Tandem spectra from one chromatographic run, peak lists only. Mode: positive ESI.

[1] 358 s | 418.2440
mass | 401.248 | 400.378 | 382.337 | 383.206 | 341.225 | 99.127 | 113.028 | 97.084 | 358.277 | 153.129
abundance | 1000 | 387 | 208 | 189 | 164 | 115 | 97 | 85 | 65 | 57

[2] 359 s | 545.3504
mass | 527.391 | 528.349 | 510.322 | 526.610 | 509.114 | 487.272 | 485.281 | 415.135 | 500.974 | 469.013
abundance | 1000 | 539 | 334 | 294 | 198 | 184 | 176 | 158 | 145 | 108

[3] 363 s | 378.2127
mass | 360.253 | 361.216 | 99.118 | 115.088 | 157.075 | 123.119 | 113.041 | 101.042 | 111.103 | 248.187
abundance | 1000 | 873 | 779 | 628 | 498 | 471 | 416 | 406 | 369 | 364

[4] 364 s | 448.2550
mass | 431.245 | 430.361 | 318.194 | 413.284 | 169.089 | 99.039 | 429.492 | 115.067 | 123.061 | 141.072
abundance | 1000 | 491 | 252 | 241 | 218 | 195 | 186 | 178 | 149 | 120

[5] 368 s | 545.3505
mass | 545.353 | 527.171 | 215.133 | 487.131 | 351.314 | 369.222 | 528.101 | 229.085 | 431.177 | 372.249
abundance | 1000 | 517 | 154 | 147 | 142 | 123 | 120 | 118 | 114 | 99

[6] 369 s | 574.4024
mass | 557.354 | 539.291 | 556.426 | 555.501 | 497.393 | 481.344 | 401.333 | 311.209 | 444.369 | 367.371
abundance | 1000 | 398 | 276 | 99 | 98 | 86 | 85 | 62 | 57 | 55

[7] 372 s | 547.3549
mass | 529.393 | 530.344 | 487.175 | 417.307 | 489.321 | 512.347 | 528.704 | 501.395 | 538.542 | 511.462
abundance | 1000 | 728 | 280 | 189 | 174 | 145 | 144 | 117 | 114 | 92

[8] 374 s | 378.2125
mass | 360.256 | 361.232 | 97.075 | 113.076 | 157.036 | 248.194 | 123.165 | 141.152 | 111.133 | 155.131
abundance | 1000 | 721 | 591 | 486 | 452 | 411 | 354 | 321 | 309 | 188

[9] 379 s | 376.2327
mass | 359.183 | 157.023 | 358.435 | 99.039 | 341.178 | 113.023 | 97.112 | 169.079 | 115.082 | 340.121
abundance | 1000 | 570 | 500 | 376 | 374 | 129 | 111 | 90 | 82 | 79

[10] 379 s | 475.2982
mass | 458.347 | 459.265 | 420.260 | 335.283 | 457.442 | 419.260 | 441.372 | 346.358 | 123.152 | 399.187
abundance | 1000 | 604 | 503 | 251 | 168 | 139 | 102 | 72 | 65 | 53

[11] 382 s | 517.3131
mass | 184.074 | 104.107 | 500.314 | 258.110 | 335.259 | 125.000 | 99.044 | 97.065 | 280.264 | 123.081
abundance | 1000 | 412 | 99 | 24 | 20 | 14 | 14 | 13 | 12 | 11

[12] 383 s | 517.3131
mass | 500.377 | 184.035 | 501.305 | 483.368 | 499.687 | 441.338 | 388.311 | 458.358 | 482.401 | 123.055
abundance | 1000 | 214 | 163 | 69 | 35 | 24 | 24 | 23 | 19 | 18

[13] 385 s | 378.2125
mass | 361.152 | 360.324 | 97.005 | 115.110 | 123.077 | 99.050 | 157.066 | 141.020 | 318.239 | 101.112
abundance | 1000 | 945 | 556 | 448 | 435 | 372 | 340 | 329 | 316 | 314

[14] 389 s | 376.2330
mass | 359.209 | 358.402 | 157.020 | 99.070 | 341.220 | 113.057 | 357.381 | 97.069 | 115.151 | 313.157
abundance | 1000 | 501 | 487 | 323 | 322 | 101 | 96 | 94 | 79 | 63

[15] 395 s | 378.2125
mass | 360.229 | 361.243 | 99.067 | 157.057 | 115.150 | 141.109 | 113.010 | 248.187 | 123.130 | 101.137
abundance | 1000 | 714 | 459 | 458 | 353 | 342 | 250 | 247 | 216 | 204

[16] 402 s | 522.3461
mass | 504.379 | 184.081 | 185.086 | 186.088 | 503.442 | 504.989 | 502.373 | 124.957 | 486.494
abundance | 1000 | 726 | 323 | 200 | 112 | 45 | 43 | 15 | 11

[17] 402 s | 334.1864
mass | 317.192 | 316.298 | 171.129 | 101.064 | 109.104 | 113.154 | 169.048 | 215.146 | 123.034 | 299.238
abundance | 1000 | 366 | 250 | 217 | 197 | 189 | 187 | 176 | 155 | 144

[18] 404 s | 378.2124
mass | 360.270 | 361.167 | 115.090 | 157.144 | 99.065 | 248.138 | 97.025 | 113.079 | 123.054 | 101.129
abundance | 1000 | 711 | 656 | 590 | 576 | 489 | 481 | 407 | 327 | 273

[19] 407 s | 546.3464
mass | 528.368 | 527.425 | 184.084 | 185.071 | 529.388 | 526.442 | 186.135
abundance | 1000 | 708 | 291 | 98 | 67 | 39 | 35

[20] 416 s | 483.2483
mass | 184.073 | 483.249 | 104.107 | 146.982 | 337.274 | 185.077 | 464.313 | 439.222 | 105.110 | 299.258
abundance | 1000 | 840 | 400 | 289 | 148 | 79 | 73 | 37 | 32 | 28

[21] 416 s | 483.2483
mass | 464.383 | 465.382 | 184.095 | 104.114 | 146.981 | 359.299 | 337.403 | 185.152 | 466.504 | 360.341
abundance | 1000 | 552 | 327 | 148 | 72 | 55 | 37 | 32 | 19 | 19

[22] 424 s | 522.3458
mass | 504.351 | 461.178 | 184.047 | 503.615 | 486.410 | 185.012 | 458.404 | 468.329 | 186.060 | 485.447
abundance | 1000 | 218 | 122 | 102 | 99 | 53 | 52 | 45 | 39 | 37

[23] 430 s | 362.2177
mass | 362.213 | 345.151 | 344.302 | 99.023 | 157.142 | 97.098 | 113.061 | 343.386 | 123.120 | 232.156
abundance | 1000 | 871 | 312 | 151 | 125 | 112 | 111 | 100 | 91 | 89

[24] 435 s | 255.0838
mass | 237.070 | 195.105 | 219.135 | 209.125 | 167.119 | 213.149 | 153.109 | 197.073 | 227.139 | 199.221
abundance | 1000 | 515 | 184 | 168 | 111 | 74 | 61 | 54 | 39 | 38

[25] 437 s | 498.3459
mass | 480.374 | 184.078 | 479.378 | 185.068 | 186.061 | 478.411 | 124.997 | 481.388 | 104.069
abundance | 1000 | 872 | 479 | 367 | 237 | 59 | 16 | 15 | 15

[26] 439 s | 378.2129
mass | 378.218 | 360.288 | 99.009 | 361.168 | 113.088 | 115.109 | 248.180 | 141.144 | 157.121 | 111.102
abundance | 1000 | 575 | 338 | 318 | 208 | 196 | 187 | 146 | 128 | 123

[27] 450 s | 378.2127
mass | 360.327 | 322.098 | 361.336 | 99.071 | 321.104 | 157.135 | 115.122 | 123.134 | 113.017 | 248.216
abundance | 1000 | 884 | 550 | 433 | 429 | 341 | 263 | 230 | 225 | 211

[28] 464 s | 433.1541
mass | 377.077 | 335.192 | 415.376 | 321.040 | 279.101 | 215.165 | 416.331 | 271.242 | 244.952 | 223.169
abundance | 1000 | 768 | 335 | 284 | 259 | 103 | 101 | 88 | 82 | 52

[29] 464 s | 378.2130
mass | 360.316 | 361.190 | 99.014 | 115.134 | 157.150 | 97.025 | 248.157 | 123.126 | 111.127 | 141.049
abundance | 1000 | 717 | 525 | 450 | 333 | 302 | 277 | 276 | 257 | 255

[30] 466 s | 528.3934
mass | 510.386 | 184.055 | 511.352 | 512.102 | 498.815
abundance | 1000 | 341 | 246 | 15 | 11

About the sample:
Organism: Homo sapiens
Mass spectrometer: LTQ Velos ETD
Sample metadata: clinical group: undiagnosed disease network participant (proband or relative); material: blood plasma; method: LC-MS/MS lipidomics positive mode
Project: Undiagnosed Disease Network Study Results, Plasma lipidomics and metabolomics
